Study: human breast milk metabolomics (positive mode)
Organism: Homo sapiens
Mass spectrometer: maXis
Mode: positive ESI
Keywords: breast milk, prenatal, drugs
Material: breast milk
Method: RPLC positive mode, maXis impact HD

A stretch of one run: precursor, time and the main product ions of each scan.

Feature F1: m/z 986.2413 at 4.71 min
strong (>30%): 129.103 84.079 257.117 142.086 328.148 120.081 114.092 110.071
medium (5-30%): 187.146 240.133 300.157 88.040 199.186 283.146 715.325 187.070 173.127 159.084 130.106 329.151 597.282 171.114

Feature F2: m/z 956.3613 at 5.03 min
strong (>30%): 183.151 226.122 136.074 211.148 129.105 323.168 115.084 110.074 366.144 169.134 217.135 473.238
medium (5-30%): 86.096 721.438 167.161 367.230 589.281 129.061 204.086 230.115 436.258 198.131

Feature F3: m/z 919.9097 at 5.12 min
strong (>30%): 226.120 211.144 120.081 183.149 171.111 624.366 217.081 318.143 339.164 358.148 110.074 354.176
medium (5-30%): 258.119 324.174 199.115 199.178 252.132 379.247 373.209 454.440 631.882 185.089

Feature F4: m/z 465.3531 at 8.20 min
strong (>30%): 465.356
medium (5-30%): 133.086 240.082 199.000 184.886 362.797 228.120 328.141 348.786 416.474 189.001 460.173 169.022 264.869 186.107 249.127 101.065 353.240 407.216 338.835 343.899 158.087

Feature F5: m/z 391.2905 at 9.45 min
strong (>30%): 149.027
medium (5-30%): 389.350 184.894 167.033 389.233 222.983 121.032 302.857 140.069 172.101 280.236 285.145 158.970 150.032 190.897 334.264 115.044 148.158 308.180 177.049 194.094 341.308

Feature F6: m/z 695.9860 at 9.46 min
strong (>30%): 87.046 675.457 117.093 399.237 675.972 203.133 184.895 475.283 229.149 233.179 313.285 602.834 370.971 258.173 378.261 563.345 192.946 346.790 349.104 515.343 175.134 291.233

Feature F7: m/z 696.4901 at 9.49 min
strong (>30%): 203.133 341.195 175.140 87.047 475.295 200.135 603.411 675.469 533.334 247.901 399.239 674.902 691.438 132.993 206.142 179.108
medium (5-30%): 205.136 172.107 242.290 417.248 141.998 319.218

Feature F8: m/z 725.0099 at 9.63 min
strong (>30%): 87.046 203.133 704.492 704.991 158.086 261.173 417.256
medium (5-30%): 117.097 200.136 88.050 367.130 567.412 145.096 682.495 706.524 649.460 203.170 341.198 573.317 146.989 249.150 262.176

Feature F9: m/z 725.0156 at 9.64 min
strong (>30%): 87.048 261.179 145.092 203.135 117.094 216.928 705.487 704.996 475.303 233.183 90.979 477.239 108.092 221.149 319.231
medium (5-30%): 229.145 359.311 631.420 417.260 124.098 367.283 341.207

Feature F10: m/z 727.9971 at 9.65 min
strong (>30%): 727.995
medium (5-30%): 200.127 87.046 184.895 341.206 475.313 352.803 99.085 704.494 145.097 705.000 158.973 404.841 725.910 320.233 460.701 675.989 388.872 280.203 359.292 168.026 353.808

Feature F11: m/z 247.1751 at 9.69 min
strong (>30%): 124.091
medium (5-30%): 148.091 165.120 125.095 84.070 80.059 87.046 189.121 148.037 179.152 109.103 188.073 149.094 107.062 162.108 108.082
weak (<5%): 135.100 145.086 230.275 109.070 126.063 126.081

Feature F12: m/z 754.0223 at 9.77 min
strong (>30%): 175.132 203.132 87.046 734.504 734.002 86.100 319.215 751.535 262.177 750.606 261.172 212.989 423.850 531.309 317.814 589.378 689.449 733.503 161.095 207.865 88.049 396.344

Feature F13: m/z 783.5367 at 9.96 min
strong (>30%): 203.130 87.045 763.012 200.116 145.083 226.949 475.283 261.173 117.092 649.408 177.117 255.157 341.194 515.325 184.087
medium (5-30%): 766.503 101.094 204.131 116.083 169.156 151.071 175.130

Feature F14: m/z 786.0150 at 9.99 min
strong (>30%): 786.014 184.075
medium (5-30%): 763.017 762.495 117.092 341.191 417.245 226.951 777.579 359.200 178.116 589.365 118.096 243.946 267.173 401.245 533.319 101.095 699.440 233.186 616.304 87.044

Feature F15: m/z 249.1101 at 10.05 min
strong (>30%): 124.086
medium (5-30%): 125.090 165.117 107.059 148.088 166.116 111.090 234.118 133.982 184.888 206.126 52.935 107.969 206.198 208.106 149.040 135.114 134.099

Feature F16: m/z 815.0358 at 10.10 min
strong (>30%): 815.035
medium (5-30%): 203.129 765.483 320.214 88.048 319.210 226.954
weak (<5%): 175.031 200.122 261.172 86.901 115.079 516.958 589.347 612.733 689.442 286.071 172.103 252.885 791.545 90.976 229.145

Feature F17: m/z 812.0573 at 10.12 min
strong (>30%): 203.129 359.208 87.046 200.125 533.337 261.173 117.091 765.497 175.133 791.536 457.280 341.201 475.283
medium (5-30%): 591.360 792.040 134.095 793.022 115.074 534.330 358.186 215.168 592.379

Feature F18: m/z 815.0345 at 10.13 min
strong (>30%): 815.033
medium (5-30%): 87.044 203.128 475.294 359.205 591.371 117.095 791.532 707.457 792.041 175.136 647.416 650.420 303.004 184.079 728.182 88.046 229.136 353.031 428.001 261.167 323.148

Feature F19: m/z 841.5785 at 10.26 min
strong (>30%): 87.044 145.087 261.170
medium (5-30%): 203.129 200.122 233.171 765.500 175.131 591.364 229.142 213.016 246.842 161.088 107.971 810.040 312.840 573.363 807.999 147.004 229.019 276.880 324.894

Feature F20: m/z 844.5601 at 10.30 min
strong (>30%): 844.559
medium (5-30%): 203.125 261.164 821.534 107.967 87.047 319.210 619.534 821.064 204.133 341.194 117.091 620.530 815.032 649.409 320.217 822.512 233.178 261.225 595.928 591.396 820.550

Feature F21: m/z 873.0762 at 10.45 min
strong (>30%): 873.079
medium (5-30%): 87.044 261.171 258.172 255.161 707.455 203.128 399.245 417.251 475.281 215.150 229.145 824.473 200.120 115.081 99.082 849.572 201.120 118.029 562.340 263.178 341.196

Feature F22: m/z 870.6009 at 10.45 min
strong (>30%): 203.128 341.190 261.174 87.045 233.175 117.090 175.137
medium (5-30%): 319.210 649.418 533.315 399.228 645.539 193.125 475.288 705.520 592.376 215.165 619.525 200.117 214.137 674.960 262.169

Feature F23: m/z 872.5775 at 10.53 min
strong (>30%): 872.579 216.925 203.129 261.173 235.167
medium (5-30%): 148.987 87.052 787.274 173.117 107.965 200.118 824.984 243.023 229.142 249.156 258.169 313.200 475.285 531.308 534.332 427.258 429.261

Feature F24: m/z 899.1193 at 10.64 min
strong (>30%): 203.128 200.122 87.044 515.316 475.284 417.243 233.177 319.208 457.280 573.344 345.239 533.355 117.091 264.176 89.051
medium (5-30%): 824.527 115.074 200.149 201.123 204.130 509.151 267.057

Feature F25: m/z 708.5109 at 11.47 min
strong (>30%): 607.389 551.328 495.264 663.453 608.390 552.327
medium (5-30%): 664.460 496.265 609.396 291.219 439.205 553.342 374.921 523.081 663.537 231.101 541.951 273.217 681.965 237.120 279.117 381.066

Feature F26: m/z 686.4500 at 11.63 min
strong (>30%): 686.441 87.045 417.244
medium (5-30%): 203.130 591.364 319.216 230.034 539.363 301.201 524.853 676.927 683.431 226.954 684.779 115.075 279.125 148.980 481.308 569.376 233.186 323.156 515.324

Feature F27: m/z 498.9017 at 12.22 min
strong (>30%): 158.964
medium (5-30%): 226.954 268.116 161.022 172.099 90.978 216.919 239.084 255.074 496.847 365.102 335.041 209.086 159.972 234.119 363.207 431.293 496.386 213.039 249.109 343.270 352.207

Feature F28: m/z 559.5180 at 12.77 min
strong (>30%): 559.520
medium (5-30%): 162.997 270.233
weak (<5%): 216.971 218.047 149.019 267.990 359.217 557.387 148.985 163.037 135.002 411.226 501.326 515.322 290.947 205.040 216.922 386.114 433.750 217.089 263.156

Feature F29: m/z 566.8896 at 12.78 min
strong (>30%): 158.966 226.952
medium (5-30%): 343.226 293.111 177.013 191.031 565.325 161.017 131.972 215.072 292.091 212.819 294.939 564.383 404.026 101.069 135.076 231.096 519.394 162.030 312.152 90.976

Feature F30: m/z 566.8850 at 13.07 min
strong (>30%): 226.952 158.964 90.978
medium (5-30%): 343.227 564.384 565.327 178.904 172.102 148.981 350.911 158.902 297.132 225.049 496.999 248.126 107.967 177.114 433.034 231.004 300.307 161.019 259.091

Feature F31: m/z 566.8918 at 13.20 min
strong (>30%): 158.966 226.954
medium (5-30%): 163.001 90.977 564.386 177.011 241.003 267.046 226.983 274.182 148.987 281.021 124.088 205.042 295.013 176.973 239.085 191.029 222.019 328.232 251.090 353.033

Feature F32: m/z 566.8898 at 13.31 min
strong (>30%): 226.951 158.964 90.979
medium (5-30%): 162.997 177.014 365.100 564.623 343.219 148.981 161.018 310.298 226.045 438.168 105.052 343.194 311.165 361.150 179.101 299.092 437.228 137.137 483.309
